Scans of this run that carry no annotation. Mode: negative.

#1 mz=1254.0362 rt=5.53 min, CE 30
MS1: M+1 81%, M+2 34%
strong (>30%): 716.5248 281.2488 255.2333
medium (5-30%): 984.7415 904.7784 794.9254 773.3470 695.4878 687.4893 612.3491 549.1255 405.2215 358.7907 304.2647 304.2253 171.9583 87.1124

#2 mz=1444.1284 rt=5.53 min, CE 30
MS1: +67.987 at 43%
strong (>30%): 716.5228 304.2332 281.2490 255.2328
medium (5-30%): 1205.9852 783.0639 711.2431 317.8975 84.0326

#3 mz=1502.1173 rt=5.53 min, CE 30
strong (>30%): 716.5251 281.2486 255.2328
medium (5-30%): 304.2370
weak (<5%): 281.2844 78.9580

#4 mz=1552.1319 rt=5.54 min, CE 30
strong (>30%): 766.5454 304.2437 303.2325 283.2655
medium (5-30%): 712.5944 505.5878 433.9117 399.7411 344.4144 162.0194 121.8876 115.0221

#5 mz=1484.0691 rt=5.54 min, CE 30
strong (>30%): 304.2481 303.2314 283.2639 281.2494 255.2329
medium (5-30%): 766.5374 716.5156 711.3250 710.7797 508.1549 305.2495 208.1057

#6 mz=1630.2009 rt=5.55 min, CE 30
strong (>30%): 304.2631 283.2654 279.2337
medium (5-30%): 1294.6415 996.4332 713.1107 433.6850 426.7533 280.2346 230.1778 161.6113 151.1761 129.6711 96.0248

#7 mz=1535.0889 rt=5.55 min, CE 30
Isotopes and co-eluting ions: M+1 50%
strong (>30%): 304.2652 303.2330 283.2647
medium (5-30%): 1488.6595 1167.0615 767.5525 739.4670 393.2603 222.4003 160.2768 155.1521 144.6793 126.0926 71.3581

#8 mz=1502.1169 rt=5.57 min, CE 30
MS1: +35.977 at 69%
strong (>30%): 716.5195 304.2515 281.2493
medium (5-30%): 1051.8953 795.0520 748.6651 712.7773 346.2881 255.2331 123.8976 79.1912

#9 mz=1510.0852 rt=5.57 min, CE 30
strong (>30%): 304.2371 303.2326 281.2478
medium (5-30%): 821.0021 742.5435 711.2943 700.0974 539.0683 404.0215 380.1840 283.2645 276.1243 167.6643 155.4406 103.6382 88.7906

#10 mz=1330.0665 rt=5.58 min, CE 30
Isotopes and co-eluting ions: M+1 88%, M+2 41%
strong (>30%): 766.5353 304.2509 303.2336 283.2646
medium (5-30%): 712.6216 571.7736

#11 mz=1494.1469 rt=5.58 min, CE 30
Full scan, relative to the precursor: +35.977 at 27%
strong (>30%): 766.5377 713.4103 304.2318 303.2338 283.2635
medium (5-30%): 1321.0360 1052.6595 858.1082 426.2253 306.2570 175.7919 107.9846 103.9641

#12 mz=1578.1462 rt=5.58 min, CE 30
strong (>30%): 304.2425 303.2332
medium (5-30%): 1571.1001 1212.9342 711.3228 628.9924 502.9464 283.2635 223.2885 189.4441 165.5060 138.4682 120.5008 106.1999 73.7715

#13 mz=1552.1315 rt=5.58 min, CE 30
strong (>30%): 766.5430 303.2335 283.2648
medium (5-30%): 712.6738 682.1335 480.3105 304.2410 299.6681 259.2456
weak (<5%): 912.2800 569.5587 259.8088 197.2245 125.1226 108.3323 89.0423 70.8250

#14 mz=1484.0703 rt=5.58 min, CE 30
strong (>30%): 766.5433 304.2563 303.2339 283.2631 281.2495
medium (5-30%): 1447.8660 1445.2546 1016.9271 716.5197 713.3022 573.8976 261.7674 255.2325 196.0385

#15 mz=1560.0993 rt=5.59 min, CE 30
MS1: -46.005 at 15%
strong (>30%): 711.3588 304.2404 303.2333 283.2637
medium (5-30%): 923.5383 766.5563 672.0179 522.4109 367.4774 220.7152 218.2220 94.6888

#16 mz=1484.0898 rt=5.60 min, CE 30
strong (>30%): 766.5427 304.2462 303.2334 283.2624
medium (5-30%): 816.8947 788.8649 716.5312 583.9523 519.3712 353.3347 307.7531 253.2190 192.8109

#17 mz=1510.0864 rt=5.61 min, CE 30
strong (>30%): 766.5410 742.5384 303.2330 283.2648 281.2484
medium (5-30%): 304.2618
weak (<5%): 990.0263 864.7582 749.1963 480.3083 353.8968 304.2224 218.3028 214.9990 196.0372 140.0103 86.1245 78.9577 75.9879

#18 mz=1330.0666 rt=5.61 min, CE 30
strong (>30%): 304.2579 303.2324 283.2620
medium (5-30%): 766.5361 711.1827 408.9077 85.8915

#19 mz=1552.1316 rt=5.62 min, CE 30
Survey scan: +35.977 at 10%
strong (>30%): 766.5526 304.2303 303.2337 283.2646
medium (5-30%): 1127.7073 713.1940 342.2332 305.6234 304.2710 259.1255 200.1284 195.9790 140.0111 136.0592 115.7890 113.5916 104.5423 91.8534 82.6810 79.0635

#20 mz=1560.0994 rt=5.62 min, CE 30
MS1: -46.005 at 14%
strong (>30%): 766.5374 329.2498 304.2564 303.2341 283.2649
medium (5-30%): 1141.1278 792.5540 778.5794 713.2606 602.3827 360.9126 186.5134 155.6161 153.3746 103.2116

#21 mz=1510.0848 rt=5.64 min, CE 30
strong (>30%): 304.2329 303.2326 283.2646 281.2492
medium (5-30%): 1378.6443 766.5366 712.7977 279.2338 236.1572 116.3558 109.2082 99.8281 70.4870

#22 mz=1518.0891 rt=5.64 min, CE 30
strong (>30%): 331.2626 304.2595 303.2323
medium (5-30%): 1466.6831 1190.8647 1007.6793 766.5359 711.2972 636.6795 519.9982 224.1001 196.2489 128.7402 95.3644

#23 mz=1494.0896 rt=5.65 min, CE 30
strong (>30%): 750.5424 742.5376 331.2637 304.2377 281.2486
medium (5-30%): 900.3278 711.3552 279.2337 236.2977 92.9118

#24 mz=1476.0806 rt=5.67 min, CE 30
strong (>30%): 331.2628 305.2491 304.2607
medium (5-30%): 1215.8770 883.0551 724.5263 711.4229 711.2842 595.8807 436.2823 294.7661 160.9899

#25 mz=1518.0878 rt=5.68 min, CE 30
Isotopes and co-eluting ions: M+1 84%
strong (>30%): 750.5502 304.2382
medium (5-30%): 331.2638 282.2927 269.6386 199.9265 175.5376

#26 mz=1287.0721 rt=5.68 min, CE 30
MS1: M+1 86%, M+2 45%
strong (>30%): 750.5488 331.2642
medium (5-30%): 1003.8503 783.3680 734.3592 711.2260 390.9836 304.2414 105.0608

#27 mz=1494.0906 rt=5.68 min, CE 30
strong (>30%): 750.5468 331.2643 279.2332
medium (5-30%): 742.5406 436.2837 304.2586 283.2652 281.2491 140.0105
weak (<5%): 712.5513 287.2759 125.9497 78.9579

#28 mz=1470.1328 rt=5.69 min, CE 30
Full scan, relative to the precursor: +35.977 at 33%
strong (>30%): 750.5396 331.2636
medium (5-30%): 712.9871 488.5372 346.6666 305.2459 304.2306

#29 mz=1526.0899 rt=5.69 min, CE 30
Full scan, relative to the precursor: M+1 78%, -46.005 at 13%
strong (>30%): 774.5541 331.2640 304.2644 304.2273 198.9121
medium (5-30%): 736.9052 91.4015 78.9580

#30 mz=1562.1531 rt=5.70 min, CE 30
strong (>30%): 750.5417 331.2648 304.2515
medium (5-30%): 1074.1267 776.4464 711.3266 515.0536 436.2806 191.9056 154.9581 109.2687

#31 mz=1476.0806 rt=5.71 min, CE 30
strong (>30%): 750.5391 724.5237 331.2646 305.2486
medium (5-30%): 1142.8236 917.9943 464.0176 436.2821 348.4161 326.8610 304.2706 304.2307 227.7898 81.9663 70.9546

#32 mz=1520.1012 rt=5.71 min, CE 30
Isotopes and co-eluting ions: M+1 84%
strong (>30%): 331.2639 304.2477
medium (5-30%): 1217.8717 352.1807 256.2117 236.0800 142.5937 83.9456

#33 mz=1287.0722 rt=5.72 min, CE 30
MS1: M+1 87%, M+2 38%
strong (>30%): 750.5455 331.2643
medium (5-30%): 711.2789 444.8390 418.2700 319.3264 304.2601 198.8309 136.1498 114.0611

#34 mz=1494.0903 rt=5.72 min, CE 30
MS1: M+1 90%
strong (>30%): 750.5439 331.2645 305.2481 304.2432 279.2319
medium (5-30%): 803.2800 385.2092 283.2646

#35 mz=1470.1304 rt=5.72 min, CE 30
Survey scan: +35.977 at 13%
strong (>30%): 750.5477 331.2649 305.2487
medium (5-30%): 1147.3231 712.9996 554.5098 487.2721 364.0113 304.2332

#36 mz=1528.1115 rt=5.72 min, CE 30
strong (>30%): 331.2654 304.2666 304.2303
medium (5-30%): 1229.4077 777.5677 711.3582 348.0748 344.9849 332.2688 246.4317 187.3721 109.1112 79.1867 76.0314 74.8789

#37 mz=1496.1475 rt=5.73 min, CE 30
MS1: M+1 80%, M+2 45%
strong (>30%): 750.5411 331.2638
medium (5-30%): 1125.5364 877.9592 791.0334 711.4093 361.9151 332.2692 306.2176 305.2489 304.2626 265.9047 157.9918 87.0504 74.0027

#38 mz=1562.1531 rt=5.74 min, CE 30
strong (>30%): 750.5363 331.2637 305.2494 304.2618
medium (5-30%): 1485.2607 797.7185 711.3819 612.9349 228.6602 142.3441 128.8587 113.2136 80.5843

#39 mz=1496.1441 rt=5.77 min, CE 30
strong (>30%): 750.5435 331.2633 305.2489 304.2562
medium (5-30%): 711.3715 485.2968 179.7995 114.0418 97.9847

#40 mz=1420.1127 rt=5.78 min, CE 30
strong (>30%): 674.5109 255.2331
medium (5-30%): 646.4977 304.2449 195.0071 146.9686
weak (<5%): 436.2823 167.1442 129.0058 76.0706

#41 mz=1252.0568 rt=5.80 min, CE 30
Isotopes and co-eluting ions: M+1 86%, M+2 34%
strong (>30%): 700.5281 304.2300 281.2482 255.2329
medium (5-30%): 1123.8112 486.9974 395.8650 345.9082 304.2697 273.3279 177.1931 176.0182 135.1212 94.9438

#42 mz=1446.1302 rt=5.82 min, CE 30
strong (>30%): 700.5331 304.2535 281.2482 255.2341
medium (5-30%): 1086.6521 884.8157 654.4360 501.9651 373.3443 342.7590 212.8266 138.9729

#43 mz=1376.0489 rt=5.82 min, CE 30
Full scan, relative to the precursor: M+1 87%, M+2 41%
strong (>30%): 304.2336 281.2479 255.2324
medium (5-30%): 711.2671 700.5263 674.5130 536.2980 385.3035 119.9139 110.9770

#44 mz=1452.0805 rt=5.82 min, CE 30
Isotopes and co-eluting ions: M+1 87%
strong (>30%): 750.5410 700.5258 303.2331 281.2478 255.2330
medium (5-30%): 712.5396 464.3159 326.9031 304.2662 304.2252 80.9131

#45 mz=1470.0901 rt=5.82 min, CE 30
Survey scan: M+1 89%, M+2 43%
strong (>30%): 768.5547 700.5235 305.2482 304.2370 283.2633 281.2485 255.2324
medium (5-30%): 1212.0444 862.2271 792.7334 715.4187 711.4312 471.5570 198.9533 174.9810 120.0739 78.9579

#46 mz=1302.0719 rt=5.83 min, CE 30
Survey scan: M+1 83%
strong (>30%): 750.5460 304.2390 303.2327
medium (5-30%): 825.8918 712.1732 304.7715 304.2743

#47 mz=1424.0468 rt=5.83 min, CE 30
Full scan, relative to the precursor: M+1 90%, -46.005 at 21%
strong (>30%): 281.2496 255.2337
medium (5-30%): 1366.2256 712.9653 712.8438 700.5314 304.2675 304.2283 122.1330

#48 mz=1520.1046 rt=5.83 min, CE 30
strong (>30%): 768.5554 750.5434 305.2493 304.2493 303.2317
medium (5-30%): 1127.5406 308.4455 275.0206 236.6487 139.5967

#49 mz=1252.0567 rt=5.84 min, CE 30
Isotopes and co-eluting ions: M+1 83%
strong (>30%): 700.5286 281.2488 255.2326
medium (5-30%): 304.2508
weak (<5%): 711.2818 436.2855 418.2697 281.2843 255.8660 78.9576

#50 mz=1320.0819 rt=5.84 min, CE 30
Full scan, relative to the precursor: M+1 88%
strong (>30%): 305.2487 304.2492
medium (5-30%): 369.8694 148.1226 113.8569

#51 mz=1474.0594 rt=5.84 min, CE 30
strong (>30%): 700.5219 304.2403 281.2480
medium (5-30%): 1074.3303 711.4100 619.5545 416.6877 303.2304 274.9376 238.0061 124.8639 106.9681 93.0129 77.9320

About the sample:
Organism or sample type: Homo sapiens
Mass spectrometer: Thermo Q Exactive HF hybrid Orbitrap
Method: reversed phase C18, negative mode
Material: iPSC-derived cardiomyocytes
Treatment: fatty acid supplementation
Mass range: highmz
Genotype: HADHA knockout
Time: 6 days
Data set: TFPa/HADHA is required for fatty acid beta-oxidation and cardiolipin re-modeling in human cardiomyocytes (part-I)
